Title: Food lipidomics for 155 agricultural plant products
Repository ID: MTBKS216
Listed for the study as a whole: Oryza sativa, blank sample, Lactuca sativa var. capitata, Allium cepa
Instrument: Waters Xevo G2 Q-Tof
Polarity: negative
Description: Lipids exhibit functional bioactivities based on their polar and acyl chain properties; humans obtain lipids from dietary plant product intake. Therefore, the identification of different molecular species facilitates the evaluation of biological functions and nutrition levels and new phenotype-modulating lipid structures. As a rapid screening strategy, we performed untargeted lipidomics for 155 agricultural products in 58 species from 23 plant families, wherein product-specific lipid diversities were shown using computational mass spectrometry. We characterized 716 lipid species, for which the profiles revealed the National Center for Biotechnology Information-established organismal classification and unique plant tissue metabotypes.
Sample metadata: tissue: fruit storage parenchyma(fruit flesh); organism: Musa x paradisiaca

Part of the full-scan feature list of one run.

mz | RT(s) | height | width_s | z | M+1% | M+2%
123.0559 | 613 | 2.0e2 | 2 | - | - | -
106.0404 | 614 | 5.1e2 | 2 | - | - | -
286.7593 | 614 | 2.7e2 | 4 | - | - | -
231.9386 | 614 | 2.2e2 | 2 | - | - | -
130.0416 | 614 | 2.1e2 | 2 | - | - | -
257.8244 | 614 | 2.0e2 | 2 | - | - | -
156.8948 | 614 | 1.9e2 | 1 | - | - | -
101.9324 | 615 | 3.6e2 | 2 | - | - | -
137.0366 | 615 | 2.5e2 | 2 | - | - | -
695.4632 | 615 | 6.0e2 | 1 | - | - | -
123.0573 | 615 | 5.3e2 | 2 | - | - | -
195.8119 | 616 | 7.0e2 | 2 | - | - | -
182.8397 | 616 | 2.7e2 | 2 | - | - | -
181.9384 | 616 | 2.0e2 | 2 | - | - | -
324.7102 | 617 | 3.8e2 | 2 | - | - | -
106.0400 | 617 | 2.5e2 | 2 | - | - | -
221.8435 | 617 | 2.6e2 | 2 | - | - | -
673.4767 | 617 | 3.3e2 | 2 | - | - | -
101.9304 | 618 | 3.5e2 | 2 | - | - | -
697.4880 | 618 | 2.5e2 | 4 | - | - | -
231.9299 | 618 | 2.0e2 | 1 | - | - | -
134.0378 | 618 | 2.0e2 | 2 | - | - | -
219.8415 | 618 | 5.2e2 | 2 | - | - | -
137.0208 | 618 | 3.7e2 | 2 | - | - | -
130.0389 | 618 | 2.2e2 | 2 | - | - | -
139.0040 | 618 | 2.1e2 | 3 | - | - | -
255.8238 | 619 | 3.9e2 | 3 | - | - | -
159.9783 | 619 | 2.3e2 | 1 | - | - | -
696.4713 | 619 | 1.9e2 | 1 | - | - | -
146.9637 | 619 | 5.0e2 | 2 | - | - | -
142.8815 | 620 | 5.6e2 | 5 | - | - | -
671.4694 | 620 | 3.9e2 | 2 | - | - | -
137.0316 | 620 | 4.0e2 | 2 | - | - | -
293.1779 | 620 | 2.8e2 | 2 | - | - | -
124.0527 | 620 | 2.7e2 | 3 | - | - | -
257.8194 | 620 | 2.4e2 | 2 | - | - | -
219.8491 | 620 | 4.2e2 | 3 | - | - | -
134.8978 | 620 | 2.6e2 | 1 | - | - | -
182.8368 | 620 | 2.4e2 | 3 | - | - | -
231.9356 | 621 | 3.7e2 | 2 | - | - | -
106.0418 | 621 | 2.9e2 | 2 | - | - | -
243.9576 | 621 | 3.3e2 | 1 | - | - | -
318.7177 | 621 | 2.2e2 | 2 | - | - | -
157.9300 | 622 | 1.9e2 | 2 | - | - | -
133.0135 | 622 | 2.4e2 | 3 | - | - | -
124.0420 | 622 | 2.3e2 | 2 | - | - | -
136.0521 | 622 | 2.6e2 | 2 | - | - | -
195.8099 | 623 | 4.2e2 | 3 | - | - | -
671.4663 | 623 | 5.4e2 | 4 | - | - | -
199.8059 | 623 | 3.5e2 | 3 | - | - | -
224.8986 | 623 | 2.2e2 | 2 | - | - | -
320.7119 | 623 | 6.5e2 | 1 | - | - | -
299.2055 | 623 | 5.4e2 | 2 | - | - | -
219.8444 | 623 | 3.5e2 | 2 | - | - | -
199.8017 | 623 | 2.1e2 | 2 | - | - | -
695.4595 | 623 | 5.4e2 | 1 | - | - | -
324.7118 | 624 | 3.1e2 | 5 | - | - | -
669.4601 | 624 | 3.4e2 | 2 | - | - | -
107.0263 | 624 | 2.7e2 | 2 | - | - | -
123.0559 | 625 | 4.3e2 | 2 | - | - | -
146.9681 | 625 | 5.3e2 | 4 | - | - | -
231.9322 | 625 | 2.9e2 | 2 | - | - | -
320.7191 | 625 | 6.5e2 | 2 | - | - | -
187.9398 | 625 | 2.3e2 | 2 | - | - | -
672.4663 | 625 | 2.3e2 | 1 | - | - | -
299.2050 | 626 | 5.7e2 | 2 | - | - | -
695.4605 | 626 | 2.0e2 | 4 | - | - | -
159.8942 | 626 | 4.0e2 | 1 | - | - | -
293.1764 | 626 | 3.1e2 | 1 | - | - | -
282.9241 | 626 | 2.5e2 | 1 | - | - | -
219.8468 | 627 | 5.0e2 | 2 | - | - | -
134.0384 | 627 | 4.2e2 | 2 | - | - | -
318.7216 | 627 | 3.5e2 | 5 | - | - | -
324.7218 | 627 | 2.8e2 | 3 | - | - | -
257.8188 | 628 | 4.3e2 | 3 | - | - | -
255.8256 | 628 | 2.8e2 | 2 | - | - | -
197.8084 | 628 | 6.8e2 | 5 | - | - | -
671.4587 | 628 | 4.8e2 | 4 | - | - | -
231.9355 | 628 | 2.4e2 | 3 | - | - | -
195.8129 | 629 | 5.0e2 | 4 | - | - | -
139.0060 | 629 | 2.2e2 | 2 | - | - | -
107.0257 | 629 | 5.1e2 | 3 | - | - | -
320.7186 | 629 | 5.0e2 | 2 | - | - | -
697.4715 | 629 | 4.3e2 | 2 | - | - | -
672.4789 | 629 | 2.0e2 | 4 | - | - | -
144.8820 | 630 | 3.6e2 | 2 | - | - | -
199.8034 | 630 | 3.2e2 | 5 | - | - | -
144.9218 | 630 | 2.2e2 | 1 | - | - | -
148.0506 | 630 | 3.5e2 | 2 | - | - | -
263.8872 | 630 | 2.6e2 | 4 | - | - | -
134.0329 | 630 | 2.9e2 | 2 | - | - | -
144.8765 | 631 | 4.9e2 | 2 | - | - | -
195.8084 | 631 | 5.9e2 | 4 | - | - | -
344.1877 | 631 | 3.3e2 | 1 | - | - | -
255.8182 | 631 | 2.0e2 | 2 | - | - | -
671.4620 | 632 | 6.7e2 | 2 | - | - | -
182.8346 | 632 | 2.8e2 | 3 | - | - | -
197.8045 | 632 | 6.6e2 | 1 | - | - | -
139.0067 | 632 | 4.5e2 | 1 | - | - | -
124.0513 | 632 | 2.1e2 | 1 | - | - | -
695.4716 | 633 | 3.4e2 | 3 | - | - | -
231.9299 | 633 | 2.1e2 | 3 | - | - | -
162.8971 | 633 | 2.5e2 | 2 | - | - | -
322.7123 | 633 | 6.5e2 | 3 | - | - | -
197.8070 | 633 | 6.1e2 | 1 | - | - | -
324.7186 | 633 | 2.7e2 | 2 | - | - | -
221.8430 | 634 | 5.1e2 | 2 | - | - | -
159.9770 | 634 | 2.0e2 | 2 | - | - | -
144.8818 | 635 | 4.5e2 | 6 | - | - | -
101.9345 | 635 | 4.3e2 | 2 | - | - | -
669.4372 | 635 | 3.7e2 | 3 | - | - | -
255.8247 | 635 | 2.5e2 | 2 | - | - | -
195.8113 | 635 | 5.9e2 | 4 | - | - | -
219.8453 | 635 | 5.1e2 | 7 | - | - | -
199.8025 | 635 | 3.8e2 | 3 | - | - | -
697.4752 | 636 | 3.8e2 | 2 | - | - | -
182.8356 | 636 | 3.6e2 | 2 | - | - | -
300.2049 | 636 | 3.2e2 | 1 | - | - | -
299.2054 | 636 | 6.7e2 | 2 | - | - | -
669.4458 | 636 | 2.3e2 | 3 | - | - | -
119.9469 | 636 | 2.0e2 | 1 | - | - | -
485.2856 | 637 | 2.2e2 | 4 | - | - | -
204.9250 | 637 | 2.5e2 | 2 | - | - | -
124.0489 | 637 | 2.0e2 | 2 | - | - | -
324.7071 | 637 | 6.0e2 | 3 | - | - | -
169.8772 | 637 | 3.8e2 | 1 | - | - | -
671.4696 | 637 | 6.8e2 | 5 | - | - | -
107.0248 | 637 | 2.7e2 | 2 | - | - | -
219.8492 | 638 | 5.3e2 | 2 | - | - | -
670.4577 | 638 | 2.2e2 | 1 | - | - | -
137.0366 | 638 | 2.1e2 | 3 | - | - | -
197.8059 | 638 | 4.8e2 | 2 | - | - | -
187.9453 | 638 | 3.8e2 | 2 | - | - | -
318.7199 | 638 | 3.2e2 | 3 | - | - | -
123.0548 | 639 | 3.9e2 | 2 | - | - | -
286.7649 | 639 | 2.0e2 | 2 | - | - | -
322.7124 | 639 | 3.7e2 | 2 | - | - | -
144.8810 | 639 | 6.6e2 | 3 | - | - | -
697.5039 | 639 | 2.1e2 | 2 | - | - | -
219.8476 | 640 | 6.6e2 | 2 | - | - | -
320.7183 | 640 | 5.3e2 | 6 | - | - | -
318.7139 | 640 | 4.3e2 | 1 | - | - | -
286.7466 | 640 | 3.7e2 | 2 | - | - | -
263.8863 | 640 | 3.3e2 | 2 | - | - | -
300.2079 | 640 | 2.4e2 | 3 | - | - | -
224.9016 | 640 | 2.1e2 | 2 | - | - | -
146.9667 | 640 | 4.5e2 | 4 | - | - | -
162.8916 | 640 | 2.3e2 | 2 | - | - | -
671.4583 | 641 | 6.1e2 | 4 | - | - | -
697.4684 | 641 | 2.9e2 | 1 | - | - | -
243.9521 | 641 | 2.8e2 | 3 | - | - | -
142.8859 | 641 | 2.1e2 | 2 | - | - | -
197.8087 | 641 | 6.9e2 | 4 | - | - | -
219.8433 | 641 | 7.1e2 | 3 | - | - | -
195.8102 | 641 | 5.0e2 | 5 | - | - | -
187.9452 | 642 | 6.6e2 | 2 | - | - | -
255.8199 | 642 | 2.6e2 | 2 | - | - | -
245.9482 | 642 | 1.9e2 | 3 | - | - | -
261.8952 | 642 | 1.9e2 | 3 | - | - | -
179.8627 | 642 | 2.5e2 | 2 | - | - | -
221.8411 | 642 | 3.4e2 | 3 | - | - | -
255.8276 | 643 | 4.2e2 | 2 | - | - | -
134.0362 | 643 | 1.9e2 | 2 | - | - | -
142.8823 | 643 | 6.7e2 | 2 | - | - | -
324.7123 | 643 | 3.2e2 | 3 | - | - | -
162.8907 | 643 | 3.1e2 | 1 | - | - | -
693.4612 | 643 | 2.7e2 | 2 | - | - | -
485.2772 | 644 | 3.1e2 | 4 | - | - | -
148.0510 | 644 | 2.7e2 | 4 | - | - | -
670.4472 | 644 | 2.4e2 | 2 | - | - | -
197.8038 | 644 | 5.9e2 | 2 | - | - | -
219.8452 | 644 | 4.8e2 | 2 | - | - | -
146.8791 | 644 | 3.1e2 | 2 | - | - | -
106.0414 | 644 | 2.9e2 | 1 | - | - | -
123.0545 | 644 | 2.5e2 | 2 | - | - | -
146.9653 | 645 | 6.9e2 | 3 | - | - | -
320.7180 | 645 | 6.8e2 | 3 | - | - | -
123.0594 | 645 | 5.1e2 | 1 | - | - | -
121.0398 | 646 | 3.0e2 | 2 | - | - | -
673.4758 | 646 | 2.5e2 | 1 | - | - | -
201.9578 | 646 | 3.1e2 | 2 | - | - | -
199.7992 | 646 | 2.6e2 | 2 | - | - | -
136.0485 | 646 | 2.5e2 | 4 | - | - | -
257.8168 | 646 | 2.2e2 | 2 | - | - | -
219.8427 | 646 | 7.2e2 | 2 | - | - | -
695.4643 | 646 | 3.8e2 | 2 | - | - | -
299.1975 | 647 | 5.0e2 | 3 | - | - | -
673.4853 | 647 | 2.4e2 | 2 | - | - | -
318.7264 | 647 | 3.8e2 | 2 | - | - | -
139.0062 | 647 | 2.0e2 | 3 | - | - | -
300.2066 | 647 | 4.3e2 | 2 | - | - | -
261.8918 | 648 | 3.1e2 | 1 | - | - | -
669.4561 | 648 | 2.8e2 | 2 | - | - | -
159.8890 | 648 | 2.1e2 | 1 | - | - | -
195.8124 | 649 | 6.2e2 | 5 | - | - | -
697.4874 | 649 | 3.7e2 | 3 | - | - | -
695.4580 | 649 | 3.4e2 | 2 | - | - | -
697.4731 | 650 | 2.8e2 | 3 | - | - | -
257.8165 | 650 | 2.6e2 | 4 | - | - | -
255.8254 | 650 | 3.8e2 | 2 | - | - | -
159.9780 | 650 | 2.8e2 | 2 | - | - | -
191.0224 | 650 | 2.1e2 | 2 | - | - | -
146.9669 | 651 | 6.9e2 | 4 | - | - | -
255.8219 | 651 | 4.4e2 | 1 | - | - | -
673.4812 | 651 | 2.1e2 | 2 | - | - | -
221.8417 | 651 | 3.1e2 | 2 | - | - | -
142.8817 | 651 | 5.0e2 | 3 | - | - | -
697.4948 | 652 | 3.6e2 | 2 | - | - | -
286.7573 | 652 | 2.1e2 | 2 | - | - | -
162.8938 | 652 | 2.1e2 | 2 | - | - | -
182.8380 | 653 | 2.0e2 | 4 | - | - | -
669.4436 | 653 | 2.7e2 | 1 | 1 | 60 | -
673.4748 | 653 | 2.0e2 | 2 | - | - | -
299.1993 | 653 | 5.5e2 | 3 | - | - | -
136.0490 | 654 | 1.9e2 | 3 | - | - | -
255.8282 | 655 | 2.7e2 | 3 | - | - | -
148.0518 | 655 | 3.7e2 | 2 | - | - | -
697.4863 | 655 | 2.5e2 | 4 | - | - | -
161.8927 | 655 | 2.1e2 | 2 | - | - | -
320.7140 | 655 | 4.1e2 | 4 | - | - | -
221.8397 | 655 | 2.2e2 | 2 | - | - | -
322.7211 | 656 | 5.0e2 | 3 | - | - | -
160.8431 | 656 | 2.1e2 | 4 | - | - | -
182.8353 | 656 | 2.6e2 | 1 | - | - | -
195.8148 | 656 | 4.5e2 | 1 | - | - | -
695.4682 | 656 | 3.5e2 | 4 | - | - | -
121.0436 | 656 | 2.4e2 | 3 | - | - | -
139.0110 | 657 | 2.6e2 | 1 | - | - | -
177.9088 | 657 | 2.5e2 | 3 | - | - | -
134.0349 | 657 | 2.2e2 | 5 | - | - | -
199.8080 | 657 | 5.0e2 | 2 | - | - | -
432.6248 | 657 | 3.4e2 | 2 | - | - | -
324.7179 | 657 | 3.3e2 | 2 | - | - | -
320.7217 | 657 | 3.1e2 | 1 | - | - | -
106.0414 | 658 | 3.4e2 | 4 | - | - | -
182.8370 | 659 | 3.1e2 | 6 | - | - | -
187.9387 | 659 | 3.0e2 | 3 | - | - | -
697.4872 | 659 | 3.4e2 | 2 | - | - | -
197.8117 | 660 | 5.2e2 | 3 | - | - | -
142.8855 | 660 | 4.2e2 | 2 | - | - | -
322.7219 | 660 | 3.8e2 | 2 | - | - | -
669.4569 | 660 | 2.9e2 | 4 | - | - | -
142.8819 | 661 | 3.7e2 | 5 | - | - | -
255.8247 | 661 | 3.6e2 | 2 | - | - | -
139.0063 | 661 | 3.4e2 | 1 | - | - | -
299.2037 | 661 | 6.3e2 | 2 | - | - | -
187.9460 | 661 | 2.3e2 | 2 | - | - | -
138.0230 | 661 | 2.7e2 | 2 | - | - | -
144.8836 | 662 | 6.4e2 | 6 | - | - | -
158.8917 | 662 | 2.2e2 | 3 | - | - | -
492.1090 | 662 | 5.4e2 | 2 | - | - | -
672.4702 | 662 | 2.7e2 | 2 | - | - | -
288.7583 | 662 | 2.4e2 | 2 | - | - | -
146.9662 | 663 | 5.2e2 | 4 | - | - | -
494.1129 | 663 | 3.4e2 | 1 | - | - | -
187.9410 | 663 | 2.6e2 | 2 | - | - | -
286.7528 | 663 | 2.3e2 | 2 | - | - | -
195.8121 | 663 | 6.0e2 | 6 | - | - | -
671.4768 | 663 | 4.1e2 | 2 | - | - | -
671.4670 | 664 | 5.4e2 | 9 | - | - | -
697.4826 | 664 | 2.7e2 | 3 | - | - | -
696.4672 | 664 | 4.2e2 | 1 | - | - | -
324.7109 | 664 | 3.6e2 | 2 | - | - | -
146.8793 | 664 | 1.9e2 | 4 | - | - | -
177.9098 | 664 | 2.0e2 | 2 | - | - | -
182.8376 | 665 | 5.1e2 | 2 | - | - | -
121.0380 | 665 | 4.0e2 | 1 | - | - | -
181.9372 | 665 | 3.8e2 | 2 | - | - | -
162.8412 | 665 | 3.7e2 | 3 | - | - | -
255.8270 | 665 | 2.0e2 | 5 | - | - | -
318.7223 | 665 | 2.0e2 | 1 | - | - | -
119.9484 | 665 | 3.1e2 | 2 | - | - | -
221.8426 | 665 | 3.0e2 | 2 | - | - | -
300.2096 | 666 | 3.0e2 | 3 | - | - | -
695.4642 | 666 | 3.0e2 | 3 | - | - | -
142.8831 | 666 | 6.5e2 | 1 | - | - | -
138.0213 | 666 | 4.4e2 | 2 | - | - | -
187.9422 | 666 | 3.3e2 | 2 | - | - | -
239.1274 | 666 | 2.1e2 | 2 | - | - | -
134.8972 | 667 | 3.2e2 | 1 | - | - | -
197.8109 | 667 | 4.2e2 | 3 | - | - | -
106.0405 | 667 | 2.2e2 | 3 | - | - | -
159.9777 | 667 | 2.2e2 | 3 | - | - | -
142.8864 | 668 | 2.7e2 | 2 | - | - | -
231.9362 | 668 | 3.4e2 | 3 | - | - | -
124.0542 | 668 | 4.2e2 | 1 | - | - | -
123.0571 | 668 | 3.6e2 | 1 | - | - | -
673.4800 | 668 | 2.4e2 | 2 | - | - | -
344.1882 | 668 | 2.4e2 | 3 | - | - | -
199.8073 | 668 | 4.7e2 | 3 | - | - | -
257.8193 | 668 | 3.7e2 | 6 | - | - | -
136.0551 | 669 | 2.0e2 | 2 | - | - | -
319.2242 | 669 | 2.9e2 | 2 | - | - | -
159.8979 | 669 | 2.8e2 | 2 | - | - | -
148.0468 | 669 | 2.2e2 | 2 | - | - | -
187.9431 | 670 | 4.2e2 | 2 | - | - | -
318.7157 | 670 | 4.1e2 | 2 | - | - | -
136.0515 | 671 | 2.7e2 | 2 | - | - | -
162.8400 | 671 | 2.2e2 | 3 | - | - | -
119.9468 | 671 | 2.1e2 | 1 | - | - | -
697.4757 | 671 | 3.7e2 | 1 | - | - | -
124.0495 | 671 | 3.4e2 | 3 | - | - | -
182.8359 | 671 | 2.6e2 | 4 | - | - | -
100.9353 | 672 | 7.2e2 | 3 | - | - | -
162.8934 | 672 | 3.6e2 | 2 | - | - | -
696.4718 | 672 | 2.1e2 | 3 | - | - | -
123.0593 | 672 | 3.1e2 | 3 | - | - | -
189.8624 | 672 | 2.6e2 | 1 | - | - | -
324.7141 | 673 | 2.9e2 | 4 | - | - | -
231.9367 | 674 | 2.8e2 | 2 | - | - | -
697.4857 | 674 | 2.4e2 | 7 | - | - | -
199.8053 | 675 | 2.2e2 | 2 | - | - | -
672.4629 | 675 | 2.0e2 | 2 | - | - | -
195.8123 | 675 | 6.5e2 | 2 | - | - | -
197.8057 | 675 | 4.4e2 | 1 | - | - | -
430.6311 | 675 | 2.1e2 | 1 | - | - | -
158.9791 | 676 | 6.0e2 | 2 | - | - | -
243.9522 | 676 | 3.1e2 | 2 | - | - | -
107.0250 | 676 | 2.2e2 | 2 | - | - | -
255.8325 | 677 | 2.2e2 | 2 | - | - | -
121.0387 | 677 | 2.1e2 | 2 | - | - | -
146.9639 | 677 | 7.0e2 | 2 | - | - | -
669.4360 | 678 | 2.8e2 | 2 | - | - | -
255.8227 | 678 | 2.0e2 | 3 | - | - | -
109.0384 | 678 | 6.5e2 | 1 | - | - | -
142.8854 | 678 | 4.3e2 | 3 | - | - | -
187.9428 | 678 | 3.9e2 | 2 | - | - | -
320.7182 | 678 | 6.4e2 | 2 | - | - | -
322.7120 | 678 | 4.1e2 | 2 | - | - | -
300.2067 | 678 | 2.1e2 | 3 | - | - | -
286.7530 | 679 | 4.5e2 | 2 | - | - | -
485.2835 | 679 | 3.1e2 | 1 | - | - | -
181.9351 | 679 | 2.6e2 | 2 | - | - | -
204.9330 | 679 | 2.5e2 | 3 | - | - | -
146.8807 | 679 | 2.0e2 | 7 | - | - | -
106.0412 | 679 | 2.8e2 | 5 | - | - | -
142.8829 | 679 | 3.7e2 | 2 | - | - | -
157.9324 | 679 | 2.0e2 | 4 | - | - | -
134.0377 | 679 | 2.8e2 | 2 | - | - | -
221.8393 | 680 | 3.4e2 | 2 | - | - | -
695.4571 | 680 | 3.3e2 | 2 | - | - | -
671.4716 | 680 | 6.4e2 | 10 | 1 | 64 | -
144.9266 | 680 | 2.4e2 | 2 | - | - | -
322.7196 | 680 | 6.3e2 | 4 | - | - | -
318.7166 | 680 | 1.9e2 | 2 | - | - | -
299.2000 | 681 | 5.6e2 | 2 | - | - | -
195.8082 | 681 | 3.7e2 | 3 | - | - | -
199.8003 | 681 | 5.6e2 | 1 | - | - | -
320.7167 | 681 | 7.1e2 | 7 | - | - | -
318.7242 | 682 | 2.5e2 | 3 | - | - | -
231.9313 | 682 | 2.7e2 | 3 | - | - | -
673.4796 | 682 | 2.3e2 | 1 | - | - | -
219.8473 | 682 | 4.6e2 | 3 | - | - | -
123.0572 | 682 | 3.1e2 | 2 | - | - | -
319.2301 | 682 | 3.1e2 | 2 | - | - | -
124.0504 | 683 | 5.8e2 | 1 | - | - | -
109.0419 | 683 | 6.1e2 | 2 | - | - | -
221.8442 | 683 | 4.5e2 | 4 | - | - | -
137.0252 | 683 | 3.9e2 | 2 | - | - | -
144.8802 | 684 | 5.0e2 | 3 | - | - | -
162.8961 | 684 | 3.3e2 | 2 | - | - | -
169.8762 | 684 | 3.1e2 | 2 | - | - | -
134.8908 | 684 | 2.0e2 | 1 | - | - | -
322.7132 | 684 | 6.4e2 | 3 | - | - | -
669.4509 | 684 | 3.1e2 | 3 | - | - | -
673.4831 | 684 | 2.0e2 | 1 | - | - | -
257.8204 | 685 | 2.0e2 | 3 | - | - | -
299.2064 | 686 | 6.7e2 | 2 | - | - | -
697.4890 | 686 | 3.0e2 | 5 | - | - | -
139.0061 | 686 | 2.8e2 | 2 | - | - | -
199.8077 | 687 | 3.1e2 | 2 | - | - | -
155.0365 | 687 | 2.8e2 | 2 | - | - | -
219.8462 | 687 | 6.9e2 | 5 | - | - | -
146.9684 | 687 | 5.9e2 | 5 | - | - | -
299.2026 | 687 | 5.8e2 | 2 | - | - | -
164.8387 | 687 | 2.1e2 | 2 | - | - | -
322.7186 | 687 | 5.7e2 | 4 | - | - | -
119.9458 | 687 | 2.1e2 | 8 | - | - | -
695.4743 | 687 | 3.0e2 | 3 | - | - | -
671.4736 | 688 | 4.5e2 | 1 | - | - | -
697.4694 | 688 | 2.2e2 | 1 | - | - | -
430.6284 | 688 | 2.2e2 | 2 | - | - | -
673.4846 | 688 | 7.0e2 | 1 | 1 | 13 | -
124.0527 | 688 | 2.2e2 | 3 | - | - | -
107.0284 | 688 | 2.4e2 | 2 | - | - | -
324.7108 | 689 | 4.2e2 | 1 | - | - | -
136.0517 | 689 | 2.5e2 | 3 | - | - | -
322.7136 | 689 | 6.8e2 | 2 | - | - | -
136.0552 | 689 | 2.0e2 | 3 | - | - | -
199.8028 | 689 | 4.3e2 | 2 | - | - | -
695.4644 | 690 | 5.7e2 | 1 | - | - | -
300.2069 | 690 | 2.1e2 | 2 | - | - | -
158.8862 | 690 | 1.9e2 | 2 | - | - | -
672.4722 | 691 | 4.6e2 | 2 | - | - | -
146.8804 | 691 | 2.6e2 | 2 | - | - | -
344.1946 | 691 | 2.3e2 | 3 | - | - | -
299.2001 | 691 | 7.2e2 | 4 | - | - | -
697.4793 | 691 | 3.4e2 | 2 | - | - | -
148.0522 | 691 | 2.7e2 | 2 | - | - | -
116.0282 | 691 | 2.5e2 | 3 | - | - | -
